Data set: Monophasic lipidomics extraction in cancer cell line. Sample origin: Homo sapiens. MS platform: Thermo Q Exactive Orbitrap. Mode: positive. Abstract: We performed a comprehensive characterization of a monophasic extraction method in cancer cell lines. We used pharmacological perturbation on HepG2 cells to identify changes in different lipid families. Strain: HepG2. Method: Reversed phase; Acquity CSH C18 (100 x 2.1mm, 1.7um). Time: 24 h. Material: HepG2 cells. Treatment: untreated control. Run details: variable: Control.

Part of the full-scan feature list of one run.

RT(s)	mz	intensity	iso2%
891	380.2794	6.3e5	-
891	263.2690	5.2e5	-
891	750.5574	4.4e5	-
891	1003.7287	4.1e5	-
891	249.2534	3.6e5	-
891	424.3630	2.6e5	-
891	1058.9104	2.6e5	-
891	520.5092	2.2e5	-
892	1029.7442	1.3e6	-
892	746.6822	1.3e6	-
892	1055.7616	1.2e6	-
892	888.8765	8.9e5	-
892	1004.0033	3.5e5	-
892	600.6076	3.3e5	-
892	482.4054	2.4e5	-
892	612.6086	2.3e5	-
893	383.3669	4.6e6	-
893	951.7778	1.7e6	-
893	994.8813	6.6e5	31
894	925.7609	4.1e6	28
894	631.5654	2.5e6	-
894	887.8047	1.7e6	-
894	971.8729	1.2e6	-
894	889.8118	9.8e5	-
894	300.1445	6.8e5	-
894	931.5867	5.4e5	-
894	846.7548	5.2e5	-
895	354.2849	9.9e5	-
895	1000.8693	7.3e5	-
895	1018.9451	2.8e5	-
895	577.5191	5.9e6	-
895	579.5350	5.1e6	11
895	603.5350	2.9e6	-
895	905.5466	1.5e6	-
895	772.6984	7.8e5	-
895	551.5031	6.1e5	-
896	921.8639	3.7e6	-
896	899.7443	3.1e6	21
896	935.8827	2.9e6	-
896	879.5042	1.6e6	-
